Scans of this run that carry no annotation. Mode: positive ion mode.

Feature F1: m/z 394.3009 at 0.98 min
- tall (over 20%): 57.0330, 99.9210, 101.0500, 107.0900, 125.0201, 135.8441, 148.9680, 150.0630, 151.0650, 177.1420, 179.1080, 196.2290, 238.8070, 375.9130

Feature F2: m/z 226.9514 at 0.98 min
- tall (over 20%): 54.9260, 83.0311
- medium (5 to 20%): 73.0001

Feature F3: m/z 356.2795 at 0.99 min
- tall (over 20%): 57.0831, 72.9830, 90.9930, 91.9661, 249.2500, 284.9440, 286.0031
- medium (5 to 20%): 74.0291, 103.0710, 114.0730, 161.1061, 210.0900, 248.9440, 269.9960

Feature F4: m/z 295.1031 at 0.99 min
- tall (over 20%): 57.0590, 70.9001, 73.0620, 80.9500, 86.0970, 91.1100, 135.0181, 209.8541, 226.0680, 227.1420, 228.0680, 262.2511, 269.8730, 284.0050

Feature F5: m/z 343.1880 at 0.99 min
- tall (over 20%): 73.0380, 91.0991, 105.0960, 163.0560
- medium (5 to 20%): 74.9480, 93.0471, 99.0670, 101.0420, 123.1400, 125.0200, 202.0650, 219.9270, 325.1281, 327.0300

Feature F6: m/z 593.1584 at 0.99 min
- tall (over 20%): 90.9260, 285.1260, 298.9610, 344.8580, 354.9930, 491.4370, 495.4800, 496.8680
- medium (5 to 20%): 72.8910, 132.9920, 357.1731, 401.2740, 442.4110, 503.9990

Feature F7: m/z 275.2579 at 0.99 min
- tall (over 20%): 54.9631, 57.0570, 70.8970, 92.9821, 105.0290, 109.0441, 137.1650, 175.0771, 177.1491, 188.9840, 203.1920, 215.1280, 216.9950, 257.2950

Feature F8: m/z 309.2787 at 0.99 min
- tall (over 20%): 58.9240
- medium (5 to 20%): 57.0130, 117.0520
- short (up to 5%): 122.9170

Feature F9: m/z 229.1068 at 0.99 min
- tall (over 20%): 68.9771, 100.0731, 108.0841
- medium (5 to 20%): 55.0840, 88.0000, 95.0280, 111.0601, 114.1010, 115.0500, 151.0440, 173.0320
- short (up to 5%): 56.9880, 81.0890, 123.0330

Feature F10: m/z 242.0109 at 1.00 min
- tall (over 20%): 56.9170, 85.9920, 88.0540, 95.0250, 113.9831, 126.0640, 157.9300, 175.9220, 199.9300, 213.8030, 216.0390
- medium (5 to 20%): 54.9490, 124.0310, 142.1050

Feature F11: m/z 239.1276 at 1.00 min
- tall (over 20%): 89.0190, 90.9941, 221.1700, 239.1250
- medium (5 to 20%): 56.9780, 58.9880, 73.0120, 104.9771, 109.0810, 119.1111, 123.0571, 133.1390, 163.0050, 192.9340

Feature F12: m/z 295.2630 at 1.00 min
- tall (over 20%): 72.9891, 91.1060, 225.1181
- medium (5 to 20%): 56.9800, 226.9820

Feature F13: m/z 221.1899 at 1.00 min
- tall (over 20%): 73.0171, 91.0881
- medium (5 to 20%): 95.0450, 105.0390, 137.0341, 161.1230
- short (up to 5%): 75.0440, 179.0790

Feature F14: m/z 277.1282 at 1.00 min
- tall (over 20%): 57.0170, 157.0360, 159.0271, 179.0811, 221.0740, 235.1830
- medium (5 to 20%): 80.9800, 95.0280, 98.9620, 123.1070, 133.0751, 165.0200, 171.0141, 183.0870

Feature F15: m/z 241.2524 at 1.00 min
- tall (over 20%): 54.9650, 56.9650, 69.0880, 81.0050, 83.0691, 85.0870, 94.9590, 97.0670, 105.0550, 109.1260, 111.1200, 158.9860, 196.9700, 223.1841

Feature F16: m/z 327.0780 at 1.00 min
- tall (over 20%): 98.9471
- medium (5 to 20%): 174.9880, 240.1561
- short (up to 5%): 129.0341, 177.1490, 222.2180, 239.8230

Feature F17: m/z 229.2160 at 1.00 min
- tall (over 20%): 100.0181, 108.0061
- medium (5 to 20%): 54.9681, 56.9710, 68.9781, 83.1050, 88.0850, 95.1260, 109.0730, 114.0960, 115.1140, 151.0520
- short (up to 5%): 110.9960, 173.0470

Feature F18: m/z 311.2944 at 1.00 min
- tall (over 20%): 221.1320, 224.9720, 239.0630
- medium (5 to 20%): 57.0010, 73.0090, 85.0061, 91.0051, 227.0791
- short (up to 5%): 71.0740, 97.1140, 111.0230

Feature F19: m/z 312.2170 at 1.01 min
- tall (over 20%): 221.0810, 222.0611, 225.1230, 226.0110, 239.0180, 240.0390
- medium (5 to 20%): 56.9450, 72.9840, 73.9621, 83.0641, 90.9910, 142.0450, 220.7680, 227.0610

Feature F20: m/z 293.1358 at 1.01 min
- tall (over 20%): 101.0701
- medium (5 to 20%): 57.0391, 59.0350, 95.0581, 97.0820, 123.1230, 148.8981, 237.0470, 265.1351, 275.0940
- short (up to 5%): 150.9541, 181.0270, 218.9741

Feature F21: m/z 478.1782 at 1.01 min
- tall (over 20%): 149.0150, 167.0060, 221.0681, 223.0730, 224.9610, 227.0150, 239.0880, 240.0780, 241.0850, 297.0591, 298.9470, 300.9250, 369.1310, 371.0240

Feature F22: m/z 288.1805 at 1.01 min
- tall (over 20%): 69.0150, 82.9930, 95.0420, 107.0770, 112.0541, 119.1621, 145.0620, 148.9810, 151.0140, 161.8870, 174.9181, 204.2060, 270.2080, 271.0520

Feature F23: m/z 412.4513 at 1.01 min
- tall (over 20%): 56.9241, 58.9550, 71.0720, 100.0570, 158.9781, 209.8840, 210.2370, 218.7461, 227.1000, 268.2020, 324.9531, 328.0350, 336.0970
- medium (5 to 20%): 330.2471

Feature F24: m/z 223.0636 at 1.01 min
- tall (over 20%): 54.9761, 81.0490, 104.9680
- medium (5 to 20%): 57.0160, 69.0260, 79.0030, 95.0691, 147.0780, 197.1491
- short (up to 5%): 123.0221, 169.1220

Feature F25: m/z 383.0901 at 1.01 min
- tall (over 20%): 58.9870, 95.0260, 211.2121, 216.1160, 242.0130, 307.0391, 323.2450, 326.6801, 327.1710, 340.9640, 345.1911, 365.0510
- medium (5 to 20%): 212.9901, 291.2870

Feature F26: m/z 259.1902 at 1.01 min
- tall (over 20%): 113.0120
- medium (5 to 20%): 81.0620, 88.1001, 93.0320, 95.0431, 107.0651, 111.0090, 146.9611, 175.1680, 177.9471, 216.0640, 225.0210, 232.0201, 242.2471

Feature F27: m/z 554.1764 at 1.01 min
- tall (over 20%): 220.8760, 221.1920, 223.0440, 225.0801, 239.0800, 240.2010, 241.0031, 242.2020, 296.9711, 301.2471, 303.1740, 355.0001, 371.2570, 372.9530

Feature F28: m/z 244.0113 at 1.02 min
- tall (over 20%): 55.0330, 73.0471, 82.9990, 159.8690, 216.0571
- medium (5 to 20%): 85.0130, 111.9500, 131.9680, 140.9680, 162.0371, 170.1671, 180.0920, 188.0231, 226.1031

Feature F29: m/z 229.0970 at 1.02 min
- tall (over 20%): 100.0360, 108.0591
- medium (5 to 20%): 54.9670, 69.1001, 72.9910, 114.1441, 115.0740, 151.0560
- short (up to 5%): 56.9520, 83.0400

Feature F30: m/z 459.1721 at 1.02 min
- tall (over 20%): 148.8910, 167.0640, 221.0990, 221.9810, 225.1090, 226.0640, 239.0180, 239.9110, 240.2970, 282.2341, 295.9761, 298.9950, 300.0340
- medium (5 to 20%): 150.0000

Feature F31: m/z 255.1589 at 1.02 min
- tall (over 20%): 54.8991, 56.9371, 69.0001, 70.9350, 83.0030, 85.0550, 88.0730, 95.0120, 111.1151, 142.0311, 181.0860, 199.0571, 209.0561, 237.0540

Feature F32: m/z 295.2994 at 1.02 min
- tall (over 20%): 72.9781, 91.0070, 225.0410
- medium (5 to 20%): 57.0201, 226.9491

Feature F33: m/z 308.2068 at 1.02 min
- tall (over 20%): 56.9750, 58.9670, 99.0200, 101.0280, 121.0080, 129.0051
- medium (5 to 20%): 72.9910, 90.9460, 113.0770, 114.9870, 121.8781, 173.0860, 244.0891, 247.0490

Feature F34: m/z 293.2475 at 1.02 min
- tall (over 20%): 101.0530
- medium (5 to 20%): 56.9660, 58.9700, 81.0141, 95.0281, 108.9321, 111.1030, 121.0651, 123.1150, 135.0040, 148.9760, 181.0880, 209.1761, 275.1941

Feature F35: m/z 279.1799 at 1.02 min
- tall (over 20%): 57.0531, 69.0110, 70.9510, 73.0380, 91.0320, 123.0570, 133.0340, 137.0741, 149.9881, 151.0821, 225.0180, 264.8420, 266.9471
- medium (5 to 20%): 85.0700

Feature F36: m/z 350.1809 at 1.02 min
- tall (over 20%): 57.0031, 95.1030, 99.1190, 122.9140, 133.0880, 147.0450, 148.1250, 170.9210, 198.0300, 216.1800, 229.1900, 230.0260, 243.2061, 276.3220

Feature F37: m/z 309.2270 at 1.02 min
- tall (over 20%): 221.0930, 225.0251, 238.9630
- medium (5 to 20%): 56.9571, 69.0230, 73.0240, 90.9581, 97.0980, 226.9590

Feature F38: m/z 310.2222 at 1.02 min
- tall (over 20%): 58.9021, 101.0511
- medium (5 to 20%): 56.9180, 59.9971, 142.0240, 148.9261, 196.9451, 205.1641, 232.0780, 236.1861, 252.1281, 264.9710, 265.2740, 293.0460

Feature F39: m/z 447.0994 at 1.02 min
- tall (over 20%): 73.0610, 85.0471, 91.0590, 99.0570, 149.0370, 166.9600, 358.9490, 360.9871
- medium (5 to 20%): 57.0460, 71.0230, 100.0960, 223.0210, 327.0670, 343.0220

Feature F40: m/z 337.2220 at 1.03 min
- tall (over 20%): 58.9720, 69.0020, 87.0290, 94.9630, 109.0180, 121.1261, 253.0680, 277.2400, 308.8140, 319.2721
- medium (5 to 20%): 111.0241, 159.0771, 193.0560, 199.0911

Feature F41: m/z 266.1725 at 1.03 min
- tall (over 20%): 54.9650, 56.9701, 69.0420, 83.0500, 84.9851, 95.0421, 99.0250, 109.0631, 125.1131, 151.1861, 213.1401, 231.1261, 239.0011, 248.9720

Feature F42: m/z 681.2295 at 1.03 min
- tall (over 20%): 148.9841, 166.9821, 220.8760, 225.0340, 239.0200, 503.2391
- medium (5 to 20%): 280.9790, 295.2780, 298.9481, 409.2291, 521.9700, 535.2700, 604.9250, 613.3130

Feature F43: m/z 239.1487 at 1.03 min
- tall (over 20%): 56.9540, 73.1030, 89.0090, 91.0680, 92.0660, 124.0360, 157.9270, 222.0470
- medium (5 to 20%): 68.9710, 104.9850, 106.0800, 106.9720, 123.0470, 213.8700

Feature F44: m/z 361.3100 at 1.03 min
- tall (over 20%): 81.0690, 97.0690, 99.1120, 125.1021, 129.0090, 133.0351, 135.0960, 141.9890, 162.9801, 164.1050, 184.9390, 343.0251
- medium (5 to 20%): 56.9860, 95.0221

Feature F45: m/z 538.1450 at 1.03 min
- tall (over 20%): 167.0680, 223.1051, 299.1410, 300.0790, 301.0950, 417.0310, 505.0930
- medium (5 to 20%): 149.0620, 225.0651, 281.0910, 282.9750, 358.7590, 361.0800, 521.1080

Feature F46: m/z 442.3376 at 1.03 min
- tall (over 20%): 58.8940, 99.0100, 99.9450, 353.1810
- medium (5 to 20%): 57.0851, 102.0751, 115.0931, 116.9910, 203.1910, 242.0771, 254.7960, 300.9930, 351.9460, 392.3330

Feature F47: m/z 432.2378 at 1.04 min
- tall (over 20%): 119.1151, 135.0550
- medium (5 to 20%): 91.0400, 99.1020, 133.1520, 147.0321, 281.1471, 361.3011, 361.9080, 414.0891, 414.7371
- short (up to 5%): 128.9901, 271.1280

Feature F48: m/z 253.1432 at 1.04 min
- tall (over 20%): 57.0000, 68.9390, 81.0300, 95.0581, 98.9770, 109.0580, 123.0350, 141.0060, 179.1400, 197.1050, 228.8610
- medium (5 to 20%): 97.0740, 121.1300, 137.0661

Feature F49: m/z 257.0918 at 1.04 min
- tall (over 20%): 56.9360, 108.0840, 121.0630, 122.0321, 136.1300, 142.1360
- medium (5 to 20%): 68.9440, 81.0290, 90.9540, 95.1161, 99.0131, 159.0500, 200.9491, 210.9841

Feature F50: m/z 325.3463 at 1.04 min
- tall (over 20%): 56.9750, 69.0751, 71.0641, 83.0820, 97.1101, 109.1400, 111.1250, 123.0671, 138.8401, 141.0630, 177.1070, 222.9530, 233.2030, 307.3190

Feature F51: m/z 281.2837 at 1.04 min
- tall (over 20%): 57.0240, 73.0450, 91.1150, 94.9901, 109.0170, 111.1140, 123.0491, 149.9620, 150.9261, 264.8950, 267.0601
- medium (5 to 20%): 69.0320, 83.1200, 85.0881

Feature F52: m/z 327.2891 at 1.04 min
- tall (over 20%): 99.0020, 233.0090
- medium (5 to 20%): 57.0130, 59.0260, 66.9670, 84.9771, 95.0260, 153.0550, 174.9110, 251.0730
- short (up to 5%): 152.0640, 228.0340, 229.1550, 309.0760

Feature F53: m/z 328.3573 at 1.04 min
- tall (over 20%): 221.1080, 225.0710, 239.0240
- medium (5 to 20%): 68.9531, 70.9310, 90.9370, 98.9781, 111.0831, 153.1321, 164.9301, 233.0431, 234.0610, 250.9581, 252.0060

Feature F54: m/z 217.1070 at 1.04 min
- tall (over 20%): 95.0370, 140.9250
- medium (5 to 20%): 77.0171, 105.0230

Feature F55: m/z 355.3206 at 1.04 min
- tall (over 20%): 91.0340, 285.0360
- medium (5 to 20%): 57.0120, 268.9280
- short (up to 5%): 199.1000

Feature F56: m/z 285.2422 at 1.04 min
- tall (over 20%): 54.9840, 56.9840, 68.9110, 84.9780, 88.0900, 98.9580, 142.0070, 143.0730, 144.0750, 159.9590, 215.9820, 267.1611, 269.0251
- medium (5 to 20%): 171.8911

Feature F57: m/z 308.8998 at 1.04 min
- tall (over 20%): 56.9480, 59.0080
- medium (5 to 20%): 122.9420, 220.9210, 291.0980
- short (up to 5%): 121.0970

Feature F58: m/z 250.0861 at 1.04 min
- tall (over 20%): 69.0011, 81.0500, 88.1080, 91.0111, 99.0450, 101.0990, 161.1140, 162.0650, 194.1491, 203.8880, 204.2540, 206.0980, 231.8661, 232.1720

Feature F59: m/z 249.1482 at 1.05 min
- tall (over 20%): 56.9440, 109.0810, 118.0910, 137.1541, 161.1001, 193.0891
- medium (5 to 20%): 81.0520, 83.0350, 86.0440, 95.0320, 133.0771, 145.0900, 160.0991, 213.0920

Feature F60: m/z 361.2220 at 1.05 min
- tall (over 20%): 69.0780, 70.9510, 87.0800, 91.1031, 97.0431, 98.9330, 100.1401, 129.0470, 135.0061, 163.1641, 184.8200, 185.1440, 343.0750
- medium (5 to 20%): 315.2331

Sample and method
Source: Homo sapiens
Mass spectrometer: Orbitrap Eclipse
Preparation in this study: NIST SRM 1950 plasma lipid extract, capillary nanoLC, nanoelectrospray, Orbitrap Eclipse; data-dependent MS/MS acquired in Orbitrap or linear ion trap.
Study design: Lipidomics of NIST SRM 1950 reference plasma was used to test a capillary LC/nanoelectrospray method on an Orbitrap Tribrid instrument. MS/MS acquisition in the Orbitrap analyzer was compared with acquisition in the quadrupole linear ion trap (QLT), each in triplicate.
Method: MS/MS in quadrupole linear ion trap
Material: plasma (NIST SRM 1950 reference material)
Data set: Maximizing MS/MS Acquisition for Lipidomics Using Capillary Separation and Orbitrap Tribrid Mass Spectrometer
